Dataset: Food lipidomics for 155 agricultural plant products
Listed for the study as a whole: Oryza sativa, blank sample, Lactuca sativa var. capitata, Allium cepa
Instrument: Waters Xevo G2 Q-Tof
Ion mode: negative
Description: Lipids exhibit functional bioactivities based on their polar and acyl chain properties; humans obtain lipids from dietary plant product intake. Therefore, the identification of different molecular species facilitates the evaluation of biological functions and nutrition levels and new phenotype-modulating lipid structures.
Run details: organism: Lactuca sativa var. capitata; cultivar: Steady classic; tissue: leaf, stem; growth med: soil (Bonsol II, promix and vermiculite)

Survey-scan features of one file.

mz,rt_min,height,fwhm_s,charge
318.717,2.45,1.6e2,2,-
854.477,2.46,2.4e2,2,-
691.427,2.46,5.1e2,1,-
320.720,2.46,3.9e2,1,-
637.376,2.46,2.3e2,2,-
144.884,2.46,2.3e2,6,-
141.871,2.46,2.1e2,2,-
187.861,2.47,2.9e2,2,-
162.840,2.47,5.0e2,5,-
893.510,2.47,3.9e2,2,1
852.516,2.48,3.0e2,2,-
144.879,2.48,1.8e2,3,-
724.477,2.48,2.3e2,1,-
320.718,2.49,6.1e2,1,-
758.463,2.49,2.0e2,2,-
852.552,2.49,1.9e2,2,-
748.463,2.49,2.7e2,1,-
663.420,2.50,2.3e2,1,-
671.472,2.51,7.1e2,3,-
841.491,2.51,4.3e2,3,-
851.524,2.51,5.4e2,3,-
805.515,2.52,3.1e2,1,-
669.448,2.52,4.5e2,5,-
853.517,2.52,3.1e2,3,-
189.858,2.52,2.8e2,3,-
806.506,2.52,1.8e2,2,-
141.871,2.53,2.5e2,2,-
199.808,2.53,2.3e2,5,-
697.479,2.54,2.9e2,4,-
722.465,2.54,2.6e2,3,-
189.854,2.54,2.2e2,4,-
195.812,2.54,6.7e2,3,-
670.461,2.54,2.1e2,2,-
134.865,2.54,2.1e2,3,-
219.847,2.55,6.1e2,5,-
227.202,2.55,1.6e2,1,-
637.389,2.55,4.3e2,2,-
747.447,2.55,3.3e2,2,-
841.504,2.55,3.2e2,2,-
187.859,2.55,3.0e2,2,-
691.440,2.55,5.2e2,1,-
772.463,2.55,3.8e2,2,-
696.472,2.55,2.3e2,4,-
144.879,2.55,1.8e2,2,-
221.845,2.56,2.8e2,2,-
853.494,2.56,5.2e2,2,-
745.439,2.56,2.8e2,3,-
143.871,2.57,5.2e2,1,-
652.415,2.57,4.9e2,1,-
137.009,2.57,1.9e2,2,-
141.867,2.57,1.8e2,1,-
853.482,2.58,6.1e2,5,1
751.456,2.58,2.2e2,2,-
843.480,2.58,2.1e2,1,-
697.457,2.58,3.3e2,1,-
842.501,2.58,2.4e2,2,-
747.438,2.58,1.7e2,2,-
852.512,2.59,5.9e2,3,-
796.478,2.59,5.4e2,2,1
695.456,2.59,4.7e2,3,-
121.044,2.59,1.7e2,2,-
693.448,2.59,4.7e2,9,-
671.471,2.60,6.5e2,3,-
872.525,2.60,5.6e2,4,1
844.503,2.60,1.9e2,2,-
221.841,2.60,1.8e2,2,-
164.840,2.60,1.8e2,2,-
750.478,2.60,1.9e2,1,-
187.862,2.61,3.1e2,3,-
136.050,2.61,2.5e2,1,-
141.871,2.61,1.9e2,2,-
299.259,2.61,4.7e2,3,-
882.446,2.61,4.1e2,4,-
849.499,2.61,1.8e2,4,-
755.449,2.61,1.8e2,2,-
106.042,2.61,1.7e2,2,-
841.490,2.62,5.8e2,5,-
904.426,2.62,2.6e2,2,-
691.438,2.62,1.7e2,3,-
852.524,2.62,5.8e2,3,-
854.490,2.62,4.1e2,1,-
868.522,2.62,3.5e2,5,1
141.868,2.62,2.1e2,1,-
134.038,2.63,2.7e2,1,-
189.861,2.63,2.5e2,2,-
697.494,2.63,2.2e2,2,-
645.409,2.63,3.7e2,2,-
871.480,2.63,2.0e2,2,-
137.010,2.63,1.5e2,2,-
195.810,2.64,6.0e2,2,-
696.450,2.64,2.6e2,2,-
669.453,2.64,2.6e2,4,1
142.887,2.64,1.6e2,1,-
199.805,2.64,4.4e2,2,-
694.456,2.64,3.5e2,2,-
883.458,2.65,2.4e2,2,-
257.811,2.65,2.2e2,1,-
872.534,2.65,5.7e2,1,-
160.844,2.66,6.2e2,3,-
219.846,2.66,4.1e2,5,-
805.519,2.66,2.9e2,2,-
164.840,2.66,2.3e2,2,-
320.720,2.66,2.0e2,2,-
199.800,2.67,2.8e2,2,-
691.428,2.67,2.6e2,4,-
137.007,2.67,1.7e2,2,-
1014.578,2.68,5.8e2,4,-
760.254,2.68,5.0e2,2,-
369.297,2.68,1.5e2,2,-
1030.558,2.69,2.0e2,2,-
769.461,2.69,3.7e2,3,-
177.844,2.69,3.1e2,2,-
669.441,2.69,2.8e2,1,-
144.882,2.70,5.3e2,1,-
1007.584,2.70,3.4e2,2,-
762.262,2.70,3.1e2,3,-
764.240,2.70,1.6e2,2,-
695.471,2.70,6.3e2,4,-
762.249,2.70,5.6e2,2,-
180.924,2.70,2.3e2,2,-
106.042,2.70,1.6e2,2,-
195.810,2.70,6.1e2,4,-
995.577,2.70,4.0e2,2,-
989.544,2.70,3.6e2,2,-
320.709,2.70,2.9e2,2,-
985.522,2.70,2.3e2,1,-
1003.539,2.71,6.6e2,3,1
1013.568,2.71,6.1e2,4,-
953.563,2.71,3.5e2,2,-
761.231,2.71,2.1e2,1,-
987.541,2.71,6.3e2,2,-
1065.542,2.71,3.2e2,6,-
731.458,2.72,4.7e2,2,-
635.398,2.72,4.6e2,2,-
999.569,2.72,3.3e2,2,-
949.540,2.72,2.7e2,4,-
693.449,2.72,5.3e2,4,-
141.865,2.72,1.9e2,1,-
694.470,2.73,4.1e2,1,-
732.458,2.73,3.1e2,2,-
144.878,2.73,2.5e2,2,-
121.045,2.73,1.9e2,2,-
109.041,2.74,6.9e2,1,-
257.819,2.74,1.9e2,4,-
951.566,2.74,6.5e2,5,-
731.447,2.74,3.8e2,2,-
831.494,2.75,5.1e2,3,-
696.473,2.75,4.3e2,1,-
199.805,2.75,3.8e2,3,-
760.257,2.75,1.6e2,2,-
221.839,2.76,3.0e2,5,-
219.848,2.77,4.1e2,7,-
142.884,2.77,2.5e2,5,-
874.523,2.77,1.9e2,1,-
799.496,2.77,6.4e2,2,1
693.446,2.77,5.8e2,2,-
855.509,2.77,2.0e2,2,-
839.466,2.78,3.7e2,2,-
773.456,2.78,3.4e2,3,-
695.472,2.78,6.3e2,3,-
123.053,2.78,2.2e2,2,-
918.579,2.79,3.5e2,1,-
886.555,2.79,2.0e2,2,-
122.036,2.79,1.6e2,1,-
858.444,2.79,3.8e2,2,-
139.006,2.79,2.2e2,2,-
109.040,2.80,7.0e2,7,-
645.412,2.80,2.6e2,2,-
106.039,2.80,2.0e2,1,-
848.540,2.80,3.5e2,2,-
124.050,2.80,1.9e2,4,-
669.445,2.80,4.7e2,3,-
856.532,2.80,3.3e2,2,-
828.481,2.80,2.0e2,3,-
691.448,2.80,1.6e2,1,-
137.004,2.81,1.9e2,2,-
757.477,2.81,5.5e2,2,-
162.839,2.81,5.0e2,2,-
831.493,2.81,2.4e2,1,-
832.511,2.81,1.7e2,2,-
164.833,2.82,2.3e2,1,-
695.461,2.82,6.8e2,4,-
918.566,2.82,2.4e2,2,-
144.881,2.82,2.4e2,2,-
855.486,2.83,1.9e2,1,-
672.470,2.83,2.9e2,3,-
694.455,2.83,2.6e2,5,-
828.512,2.84,2.2e2,1,-
485.285,2.84,2.2e2,2,-
857.518,2.85,4.3e2,2,-
162.842,2.85,2.6e2,2,-
830.522,2.85,1.7e2,2,-
671.464,2.85,6.6e2,8,-
697.477,2.86,1.8e2,1,-
838.535,2.86,1.8e2,2,-
928.600,2.86,1.6e2,2,-
221.845,2.86,3.2e2,2,-
123.051,2.86,2.1e2,3,-
886.556,2.86,2.0e2,2,-
160.844,2.87,4.1e2,2,-
999.559,2.87,3.3e2,1,-
255.823,2.87,2.4e2,3,-
201.802,2.87,1.8e2,3,-
775.482,2.87,1.7e2,3,-
786.487,2.87,3.2e2,2,-
123.059,2.87,1.6e2,2,-
827.510,2.87,2.7e2,2,-
256.236,2.87,2.3e2,4,-
944.599,2.88,3.3e2,2,-
841.533,2.89,5.3e2,1,-
144.880,2.89,3.5e2,2,-
955.506,2.89,2.6e2,3,-
219.847,2.90,5.3e2,4,-
221.842,2.90,4.9e2,1,-
322.714,2.90,2.8e2,2,-
1015.587,2.90,2.0e2,2,-
864.574,2.90,1.8e2,3,-
142.879,2.90,1.6e2,5,-
833.502,2.91,5.0e2,3,-
106.041,2.91,1.9e2,4,-
672.468,2.91,3.0e2,2,-
180.838,2.92,7.0e2,5,-
831.498,2.92,6.2e2,2,-
219.844,2.92,4.7e2,3,-
669.460,2.92,3.5e2,2,-
850.553,2.92,1.6e2,3,-
199.805,2.92,6.6e2,6,-
844.497,2.92,5.2e2,1,-
999.582,2.93,1.8e2,2,-
826.504,2.93,6.7e2,1,-
504.109,2.93,3.2e2,3,-
672.479,2.93,3.2e2,5,-
758.472,2.93,2.6e2,1,-
109.041,2.94,6.5e2,1,-
889.488,2.94,2.4e2,2,-
1014.580,2.94,1.6e2,2,-
775.487,2.94,4.7e2,3,-
199.802,2.94,4.2e2,2,-
854.511,2.94,3.6e2,2,-
824.478,2.94,2.6e2,3,-
757.473,2.94,2.6e2,2,-
160.839,2.94,2.5e2,1,-
832.519,2.95,3.0e2,4,-
903.490,2.95,6.2e2,2,-
790.529,2.95,4.7e2,2,-
671.464,2.96,6.9e2,1,-
788.503,2.96,5.0e2,3,-
807.524,2.96,2.9e2,3,1
513.308,2.96,2.3e2,4,-
180.924,2.96,2.1e2,2,-
874.540,2.96,3.0e2,2,-
870.516,2.96,2.7e2,3,-
846.520,2.96,2.0e2,2,-
855.509,2.96,3.7e2,1,-
859.560,2.96,2.3e2,2,-
791.514,2.96,1.9e2,2,-
902.579,2.97,2.2e2,2,-
840.542,2.97,5.9e2,2,-
758.462,2.98,4.1e2,2,-
669.445,2.98,2.3e2,3,-
1025.653,2.98,2.8e2,2,-
162.840,2.98,2.6e2,5,-
890.536,2.98,1.6e2,2,-
831.493,2.99,5.8e2,2,-
221.841,2.99,4.2e2,2,-
485.294,2.99,2.0e2,2,-
199.805,2.99,5.7e2,4,-
823.474,2.99,3.5e2,4,-
838.528,2.99,3.5e2,2,-
697.482,2.99,3.1e2,2,-
1026.662,2.99,2.7e2,1,-
888.462,2.99,2.4e2,3,-
829.531,3.00,6.7e2,5,-
788.506,3.00,2.6e2,1,-
691.445,3.00,1.8e2,2,-
257.821,3.00,1.7e2,1,-
841.550,3.00,4.0e2,1,-
134.033,3.00,2.2e2,2,-
136.050,3.00,1.6e2,2,-
696.472,3.01,2.6e2,4,-
219.847,3.01,4.1e2,2,-
672.468,3.01,2.8e2,2,-
777.500,3.02,1.8e2,2,-
856.534,3.02,3.5e2,2,-
852.553,3.02,1.8e2,2,-
136.053,3.02,1.5e2,2,-
691.437,3.02,1.5e2,2,-
857.525,3.03,2.3e2,2,-
322.715,3.03,2.2e2,1,-
671.464,3.04,6.8e2,7,-
930.601,3.04,3.8e2,5,1
936.587,3.04,1.7e2,2,-
837.550,3.04,1.6e2,4,-
840.539,3.04,6.3e2,4,-
975.592,3.04,2.2e2,1,-
160.838,3.04,2.0e2,3,-
255.819,3.04,3.7e2,1,-
885.576,3.04,1.7e2,3,-
199.806,3.05,4.9e2,3,-
900.589,3.05,4.0e2,1,-
694.462,3.05,2.6e2,4,-
958.600,3.05,1.5e2,3,-
635.378,3.05,2.8e2,3,-
871.552,3.05,2.2e2,4,-
180.838,3.06,5.5e2,5,-
945.589,3.06,2.3e2,3,-
809.485,3.06,2.1e2,1,-
221.847,3.06,1.8e2,1,-
866.588,3.06,3.9e2,3,1
794.513,3.06,3.5e2,1,-
872.554,3.06,2.3e2,1,-
825.456,3.06,3.6e2,1,-
884.576,3.07,4.9e2,2,-
870.548,3.07,4.1e2,2,-
947.459,3.08,2.1e2,3,-
669.452,3.09,3.3e2,6,-
645.420,3.09,2.5e2,3,-
322.717,3.09,1.9e2,3,-
144.878,3.10,2.7e2,3,-
770.490,3.10,2.0e2,3,-
853.527,3.10,2.9e2,4,-
106.040,3.10,2.0e2,4,-
943.531,3.10,1.6e2,4,-
956.535,3.10,5.3e2,4,-
900.572,3.10,3.2e2,4,-
861.590,3.11,2.6e2,1,-
696.462,3.11,2.5e2,3,-
766.526,3.11,1.7e2,2,-
696.473,3.11,2.7e2,2,-
180.837,3.12,5.7e2,4,-
887.492,3.12,2.6e2,1,-
199.804,3.12,5.9e2,1,-
853.519,3.12,4.2e2,3,-
817.544,3.12,2.3e2,3,-
856.542,3.12,2.0e2,2,-
621.431,3.12,1.6e2,1,-
805.535,3.12,6.7e2,3,-
839.542,3.12,5.1e2,3,-
219.845,3.12,3.9e2,3,-
807.525,3.12,2.9e2,2,-
1071.643,3.12,2.5e2,2,-
885.558,3.12,1.6e2,2,-
852.514,3.13,4.3e2,2,-
826.504,3.13,3.7e2,4,-
144.876,3.13,1.6e2,2,-
322.707,3.13,2.3e2,1,-
999.579,3.13,2.2e2,1,-
788.515,3.13,2.0e2,3,-
771.492,3.13,1.8e2,1,-
1002.637,3.14,6.6e2,2,-
828.517,3.14,3.8e2,2,-
826.487,3.14,3.2e2,3,-
850.513,3.14,2.8e2,3,-
854.540,3.14,2.3e2,6,-
831.529,3.14,2.3e2,3,-
1073.648,3.14,2.1e2,2,-
947.620,3.14,2.0e2,4,-
1071.619,3.15,4.0e2,2,-
790.518,3.15,1.8e2,2,-
827.513,3.15,3.4e2,2,-
636.412,3.15,2.8e2,2,-
843.565,3.15,2.1e2,2,-
805.523,3.15,7.0e2,1,-
822.533,3.15,5.4e2,3,-
693.445,3.15,4.5e2,3,1
824.553,3.15,3.8e2,2,-
789.525,3.15,2.9e2,2,-
672.478,3.16,2.8e2,7,-
849.524,3.16,2.2e2,2,-
612.400,3.16,1.9e2,2,-
832.541,3.16,1.8e2,4,-
770.507,3.16,1.7e2,1,-
837.810,3.18,5.9e2,5,-
905.458,3.24,2.9e2,9,-
926.295,3.24,2.3e2,4,-
938.460,3.24,2.1e2,6,-
922.601,3.25,2.5e2,6,-
811.504,3.25,2.2e2,4,-
693.453,3.26,6.7e2,9,-
763.460,3.26,6.7e2,4,-
872.576,3.26,6.5e2,4,-
825.487,3.26,6.2e2,7,1
599.390,3.26,3.1e2,2,-
861.568,3.27,4.5e2,2,-
624.425,3.27,3.0e2,4,-
948.610,3.27,2.1e2,6,-
106.042,3.27,1.7e2,2,-
197.805,3.29,5.1e2,8,-
819.562,3.29,5.0e2,7,-
860.568,3.30,4.7e2,10,-
197.808,3.30,4.7e2,10,-
455.354,3.30,3.1e2,4,-
838.505,3.31,4.8e2,3,-
219.845,3.33,2.3e2,9,-
669.446,3.33,2.2e2,4,-
180.837,3.34,6.6e2,15,-
672.469,3.34,3.6e2,4,-
928.584,3.34,2.7e2,3,-
980.575,3.34,2.5e2,6,-
633.435,3.34,5.8e2,7,-
